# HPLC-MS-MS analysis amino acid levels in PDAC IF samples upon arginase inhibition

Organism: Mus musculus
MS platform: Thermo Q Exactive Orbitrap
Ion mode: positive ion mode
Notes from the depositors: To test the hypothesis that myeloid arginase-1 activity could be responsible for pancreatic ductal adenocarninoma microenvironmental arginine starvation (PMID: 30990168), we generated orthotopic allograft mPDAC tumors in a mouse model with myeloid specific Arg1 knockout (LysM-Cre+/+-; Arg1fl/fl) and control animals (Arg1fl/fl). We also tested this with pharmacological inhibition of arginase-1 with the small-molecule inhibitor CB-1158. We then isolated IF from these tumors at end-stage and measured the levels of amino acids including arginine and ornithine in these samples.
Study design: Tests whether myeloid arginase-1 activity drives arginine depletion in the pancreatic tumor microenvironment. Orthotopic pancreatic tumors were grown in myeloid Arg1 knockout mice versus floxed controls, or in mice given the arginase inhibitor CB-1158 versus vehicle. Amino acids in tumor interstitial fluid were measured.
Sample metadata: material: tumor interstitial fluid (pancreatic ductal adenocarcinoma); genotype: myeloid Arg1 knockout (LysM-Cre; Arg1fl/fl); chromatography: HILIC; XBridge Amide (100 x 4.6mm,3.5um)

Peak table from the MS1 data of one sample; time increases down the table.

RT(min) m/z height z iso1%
3.53 109.1010 1.0e5 - -
3.53 227.2114 9.3e4 - -
3.53 135.1166 9.1e4 - -
3.53 125.0960 6.9e4 - -
3.55 446.3831 8.5e5 1 26
3.55 352.3204 8.4e5 1 33
3.55 386.3260 7.0e5 1 26
3.55 354.3361 6.8e5 - -
3.55 460.2930 4.2e5 - -
3.55 227.1639 4.0e5 - -
3.55 342.3075 3.3e5 - -
3.55 193.1585 3.0e5 - -
3.55 199.1929 2.7e5 - -
3.55 427.2348 2.2e5 - -
3.55 409.2802 2.2e5 - -
3.55 355.3676 2.0e5 - -
3.55 170.1538 1.9e5 - -
3.55 175.1480 1.8e5 - -
3.55 229.1797 1.8e5 - -
3.55 336.3104 1.6e5 - -
3.55 262.2011 1.5e5 - -
3.55 494.2050 1.4e5 - -
3.55 411.3458 1.3e5 - -
3.55 192.1507 1.3e5 - -
3.55 366.3725 1.3e5 - -
3.55 421.2327 1.2e5 - -
3.55 403.1103 1.2e5 - -
3.55 266.2113 1.1e5 - -
3.55 123.1167 1.1e5 - -
3.55 481.2223 1.1e5 - -
3.55 250.1774 1.1e5 - -
3.55 409.1908 1.0e5 - -
3.55 340.3570 1.0e5 - -
3.55 451.3387 1.0e5 - -
3.55 419.3147 9.5e4 - -
3.55 285.2170 9.2e4 - -
3.55 387.1362 8.5e4 - -
3.55 469.2923 8.5e4 - -
3.55 142.1225 8.4e4 - -
3.55 60.0638 7.9e4 - -
3.55 344.2252 7.8e4 - -
3.55 126.0912 7.1e4 - -
3.58 336.3257 5.9e5 1 35
3.58 439.2813 5.5e5 1 28
3.58 443.2399 4.1e5 - -
3.58 383.3152 4.0e5 - -
3.58 401.3257 3.8e5 1 31
3.58 267.2679 2.9e5 - -
3.58 98.3201 2.5e5 - -
3.58 467.3125 2.5e5 1 34
3.58 368.3155 2.2e5 - -
3.58 468.2795 2.1e5 - -
3.58 434.3365 2.0e5 - -
3.58 429.3563 2.0e5 - -
3.58 369.1822 1.9e5 - -
3.58 390.2779 1.8e5 - -
3.58 407.3010 1.6e5 - -
3.58 392.2536 1.6e5 - -
3.58 243.1013 1.6e5 - -
3.58 392.2925 1.5e5 - -
3.58 427.2663 1.4e5 - -
3.58 450.3070 1.4e5 - -
3.58 407.1378 1.3e5 - -
3.58 413.1950 1.3e5 - -
3.58 374.3253 1.3e5 - -
3.58 133.1011 1.2e5 - -
3.58 84.0573 1.1e5 - -
3.58 365.2216 1.0e5 - -
3.58 268.2270 1.0e5 - -
3.58 328.3205 1.0e5 - -
3.58 404.3731 9.7e4 - -
3.58 421.3167 9.4e4 - -
3.58 257.2304 9.2e4 - -
3.58 383.3298 8.9e4 - -
3.58 89.0684 6.9e4 - -
3.58 145.1012 6.7e4 - -
3.58 374.3628 6.7e4 - -
3.58 391.1639 5.8e4 - -
3.58 219.1743 5.7e4 - -
3.58 284.2220 4.9e4 - -
3.60 434.3425 3.1e5 - -
3.60 326.3048 1.6e5 - -
3.60 229.1433 1.3e5 - -
3.60 452.3373 7.2e4 - -
3.60 71.0838 7.2e4 - -
3.60 451.1511 7.0e4 - -
3.62 253.2524 3.9e5 - -
3.62 459.3067 1.4e5 - -
3.62 103.5524 1.4e5 - -
3.62 357.1105 1.2e5 - -
3.62 369.2393 1.0e5 - -
3.62 394.3525 9.3e4 - -
3.62 106.0862 8.2e4 - -
3.62 467.1812 7.9e4 - -
3.62 332.1487 7.9e4 - -
3.62 366.3000 6.3e4 - -
3.65 299.1484 6.9e5 1 14
3.65 340.0842 3.5e5 - -
3.65 346.3310 3.5e5 - -
3.65 103.8015 3.0e5 - -
3.65 482.4043 2.8e5 - -
3.65 489.3174 2.3e5 - -
3.65 107.0854 2.1e5 - -
3.65 478.3727 2.1e5 - -
3.65 438.3778 2.1e5 - -
3.65 263.1276 2.0e5 - -
3.65 429.2263 1.9e5 - -
3.65 176.1068 1.9e5 - -
3.65 388.3416 1.8e5 - -
3.65 352.3053 1.7e5 - -
3.65 147.0650 1.7e5 - -
3.65 380.3365 1.7e5 - -
3.65 370.3308 1.4e5 - -
3.65 279.1223 1.4e5 - -
3.65 361.3209 1.4e5 - -
3.65 388.3048 1.3e5 - -
3.65 385.3305 1.3e5 - -
3.65 308.2791 1.3e5 - -
3.65 445.2920 1.3e5 - -
3.65 361.2329 1.3e5 - -
3.65 97.5789 1.3e5 - -
3.65 91.0541 1.2e5 - -
3.65 108.5766 1.1e5 - -
3.65 129.0544 1.1e5 - -
3.65 410.3731 1.1e5 - -
3.65 416.3727 1.1e5 - -
3.65 460.3990 1.0e5 - -
3.65 115.0541 9.5e4 - -
3.65 172.1153 8.7e4 - -
3.65 277.1067 8.7e4 - -
3.65 113.5411 6.1e4 - -
3.67 331.2837 7.8e5 1 20
3.67 339.2888 5.4e5 - -
3.67 118.0650 3.8e5 - -
3.67 133.0645 3.7e5 - -
3.67 404.2995 3.7e5 1 28
3.67 108.0580 3.5e5 - -
3.67 400.3781 3.2e5 - -
3.67 113.2902 2.7e5 - -
3.67 353.2673 2.7e5 - -
3.67 474.4144 2.6e5 - -
3.67 448.3625 2.2e5 - -
3.67 313.2732 2.0e5 - -
3.67 403.3413 1.9e5 - -
3.67 165.0756 1.8e5 - -
3.67 468.3886 1.8e5 - -
3.67 117.0698 1.7e5 - -
3.67 132.0807 1.4e5 - -
3.67 409.2352 1.4e5 - -
3.67 268.1039 1.2e5 - -
3.67 359.2787 7.9e4 - -
3.69 436.3990 7.7e5 1 32
3.69 256.2269 5.8e5 - -
3.69 327.2527 5.5e5 1 26
3.69 434.3829 5.3e5 1 28
3.69 367.2451 5.3e5 1 22
3.69 372.3466 4.1e5 - -
3.69 265.2523 3.6e5 - -
3.69 461.2872 2.5e5 - -
3.69 441.3535 2.4e5 - -
3.69 396.3309 2.3e5 - -
3.69 484.3832 2.1e5 - -
3.69 384.7717 2.1e5 2 51
3.69 308.2217 1.7e5 - -
3.69 108.3088 9.9e4 - -
3.69 118.3145 9.6e4 - -
3.69 344.3156 9.2e4 - -
3.69 104.0522 8.3e4 - -
3.69 127.0388 8.3e4 - -
3.69 381.3149 7.0e4 - -
3.72 383.2188 7.2e5 1 35
3.72 432.2619 6.4e5 1 26
3.72 274.0836 5.7e5 - -
3.72 267.1225 5.5e5 1 19
3.72 413.3230 5.0e5 1 27
3.72 356.3519 4.0e5 1 20
3.72 469.1611 3.9e5 - -
3.72 121.0647 3.3e5 - -
3.72 67.0417 2.8e5 - -
3.72 440.3576 2.7e5 - -
3.72 453.2092 2.2e5 - -
3.72 345.2632 2.2e5 - -
3.72 439.3384 1.9e5 - -
3.72 432.3669 1.8e5 - -
3.72 419.3722 1.6e5 - -
3.72 105.0697 1.6e5 - -
3.72 281.1018 1.3e5 - -
3.72 331.1297 1.3e5 - -
3.72 369.1694 1.2e5 - -
3.72 192.1381 1.2e5 - -
3.72 257.0571 1.1e5 - -
3.72 417.2605 1.1e5 - -
3.72 250.9176 8.9e4 - -
3.72 99.0552 6.3e4 - -
3.72 170.1286 5.8e4 - -
3.74 443.2761 7.5e5 1 32
3.74 431.2058 7.1e5 - -
3.74 448.3369 6.9e5 1 16
3.74 427.3022 6.1e5 1 20
3.74 297.1328 5.4e5 1 18
3.74 438.2971 3.0e5 - -
3.74 405.3203 2.8e5 - -
3.74 371.2786 2.8e5 - -
3.74 450.2004 2.6e5 - -
3.74 391.3403 2.3e5 - -
3.74 343.1873 2.2e5 - -
3.74 242.2111 1.7e5 - -
3.74 295.0128 1.6e5 - -
3.74 369.2627 1.4e5 - -
3.74 348.2739 1.3e5 - -
3.74 455.3139 1.3e5 - -
3.74 149.0959 1.2e5 - -
3.74 272.0584 7.2e4 - -
3.76 387.3101 3.7e5 1 19
3.76 112.8956 2.4e5 - -
3.76 315.1100 2.2e5 - -
3.76 227.2116 9.6e4 - -
3.76 83.0576 9.3e4 - -
3.79 470.3493 7.5e5 2 63
3.79 372.2926 3.5e5 - -
3.79 239.1276 1.9e5 - -
3.79 463.3420 1.8e5 2 72
3.79 424.3179 1.7e5 - -
3.79 300.2895 1.3e5 - -
3.79 441.8298 1.1e5 - -
3.79 175.1479 1.0e5 - -
3.79 427.2452 9.3e4 - -
3.79 163.0751 8.1e4 - -
3.79 456.3151 7.9e4 - -
3.79 436.2815 6.9e4 - -
3.81 492.3626 6.9e5 2 54
3.81 448.2317 6.2e5 1 29
3.81 211.1690 3.2e5 - -
3.81 448.8384 2.9e5 2 39
3.81 410.2665 1.8e5 - -
3.81 439.1146 1.7e5 - -
3.81 401.1587 1.5e5 - -
3.81 471.3528 1.5e5 - -
3.81 470.1646 9.5e4 - -
3.81 471.3383 8.5e4 - -
3.81 370.2772 7.1e4 - -
3.83 316.3205 7.8e5 1 18
3.83 266.1515 7.5e5 1 13
3.83 250.1775 6.1e5 1 14
3.83 418.1854 3.9e5 1 27
3.83 286.2486 3.7e5 1 16
3.83 441.1304 3.2e5 - -
3.83 344.2612 2.6e5 - -
3.83 403.1743 2.3e5 - -
3.83 146.1650 1.8e5 - -
3.83 449.3255 1.6e5 2 33
3.83 289.9282 1.3e5 - -
3.83 376.1752 1.3e5 - -
3.83 283.1174 1.2e5 - -
3.83 319.2262 1.2e5 - -
3.83 463.2657 1.1e5 - -
3.83 236.1618 1.1e5 - -
3.83 441.3290 9.4e4 - -
3.83 232.1904 9.2e4 - -
3.83 397.1036 9.2e4 - -
3.83 247.1438 9.0e4 - -
3.83 131.0814 8.0e4 - -
3.83 493.3511 7.3e4 - -
3.83 128.1069 4.9e4 - -
3.83 381.1588 4.5e4 - -
3.86 420.2011 5.3e5 1 24
3.86 442.3370 2.7e5 1 20
3.86 485.3561 2.5e5 - -
3.86 316.2113 2.1e5 - -
3.86 200.1643 1.8e5 - -
3.86 252.1357 1.4e5 - -
3.86 151.0864 1.2e5 - -
3.86 197.1535 6.7e4 - -
3.86 272.2331 5.3e4 - -
3.86 461.2274 5.1e4 - -
3.88 288.2894 6.8e5 1 19
3.88 254.2477 9.8e4 - -
3.88 303.2316 6.9e4 - -
3.88 83.0578 6.5e4 - -
3.88 211.0963 6.1e4 - -
3.90 172.1330 3.9e5 - -
3.90 384.2950 1.2e5 - -
3.90 240.2320 6.9e4 - -
3.90 149.0596 6.4e4 - -
3.90 464.3137 4.5e4 - -
3.93 442.3003 5.4e4 - -
3.95 243.1827 6.5e4 - -
3.95 100.0392 4.3e4 - -
3.95 472.3284 3.7e4 - -
3.95 450.3156 3.1e4 - -
3.98 326.2533 3.8e4 - -
3.98 494.3418 3.7e4 2 59
4.00 90.0913 4.3e5 - -
4.00 184.0732 1.6e5 - -
4.00 216.1956 8.9e4 - -
4.00 124.9997 6.2e4 - -
4.00 86.0236 3.5e4 - -
4.03 402.3932 6.9e4 1 30
4.03 264.1803 5.2e4 - -
4.03 229.1434 5.1e4 - -
4.03 186.1487 4.3e4 - -
4.03 486.3266 4.0e4 - -
4.03 421.2946 3.8e4 - -
4.03 309.2269 3.2e4 - -
4.03 230.2476 2.9e4 - -
4.03 413.2789 2.8e4 2 47
4.05 146.1174 7.3e4 - -
4.05 487.3342 5.9e4 2 53
4.05 443.3079 5.8e4 2 57
4.05 255.0650 5.2e4 - -
4.05 398.7609 4.2e4 - -
4.08 326.3777 3.9e5 1 20
4.08 419.1693 2.5e5 1 24
4.08 436.1958 1.8e5 - -
4.08 401.1588 7.9e4 1 25
4.08 465.3210 6.9e4 - -
4.08 283.1173 6.8e4 - -
4.08 283.1537 2.9e4 - -
4.08 219.1126 2.9e4 - -
4.10 330.3362 6.1e5 1 19
4.10 466.1744 2.3e5 - -
4.10 212.2006 1.4e5 - -
4.10 457.1252 7.9e4 - -
4.10 251.1853 7.8e4 - -
4.10 441.1509 3.4e4 - -
4.10 169.1335 3.2e4 - -
4.10 315.2746 2.7e4 - -
4.13 298.3464 6.6e5 1 20
4.13 187.1439 4.9e5 1 10
4.13 316.3205 4.3e5 1 19
4.13 368.4242 2.5e5 1 25
4.13 263.2002 2.0e5 1 17
4.13 458.3129 1.0e5 2 67
4.13 414.2866 8.1e4 - -
4.13 205.0639 7.3e4 - -
4.13 357.1218 5.5e4 - -
4.13 428.2847 5.2e4 - -
4.13 269.1356 5.0e4 - -
4.13 455.1635 4.5e4 - -
4.13 384.2585 4.1e4 - -
4.13 345.1307 3.7e4 - -
4.13 458.4196 3.3e4 - -
4.13 289.1407 3.3e4 - -
4.13 82.0417 2.8e4 - -
4.15 313.3209 3.3e5 1 21
4.15 286.3101 1.9e5 1 20
4.15 480.3261 1.1e5 2 47
4.15 436.3007 1.0e5 2 48
4.15 303.1329 9.4e4 - -
4.15 83.0578 8.2e4 - -
4.15 285.1096 6.4e4 - -
4.15 341.1484 6.2e4 - -
4.15 319.1067 6.1e4 - -
4.15 201.1231 5.2e4 - -
4.15 98.9186 4.4e4 - -
4.15 465.2453 4.2e4 - -
4.15 400.2902 3.6e4 - -
4.15 461.2273 3.3e4 - -
4.15 82.9448 3.3e4 - -
4.15 421.2191 3.0e4 - -
4.17 270.3153 5.6e5 1 22
4.17 301.1174 1.8e5 - -
4.17 317.0909 1.3e5 - -
4.17 401.2289 1.0e5 - -
4.17 91.0535 1.0e5 - -
4.17 299.1387 9.8e4 - -
4.17 334.3095 9.1e4 - -
4.17 340.3929 8.6e4 - -
4.17 488.3421 6.9e4 - -
4.17 444.3159 5.9e4 - -
4.20 431.1773 7.0e5 1 16
4.20 451.3052 2.1e5 - -
4.20 429.2923 1.5e5 - -
4.20 407.2789 1.3e5 - -
4.20 473.3183 1.2e5 2 37
4.20 312.3621 1.0e5 - -
4.20 330.2636 6.9e4 - -
4.20 108.0807 6.6e4 - -
4.20 466.3729 5.1e4 - -
4.22 258.2790 8.7e5 1 15
4.22 431.2393 4.1e5 - -
4.22 96.8022 2.7e5 - -
4.22 369.3829 2.0e5 - -
4.22 282.2787 1.9e5 - -
4.22 484.4359 1.9e5 - -
4.22 246.1519 1.5e5 - -
4.22 469.1964 1.5e5 - -
4.22 474.3256 1.5e5 - -
4.22 89.0590 1.4e5 - -
4.22 430.3008 1.4e5 - -
4.22 451.2293 1.2e5 - -
4.22 386.2753 1.1e5 - -
4.22 346.3098 9.2e4 - -
4.22 243.0990 9.1e4 - -
4.22 343.1883 8.0e4 - -
4.22 228.1592 7.3e4 - -
4.22 106.2910 6.3e4 - -
4.22 62.0602 5.0e4 - -
4.24 398.3255 6.6e5 1 25
4.24 456.4038 5.8e5 1 36
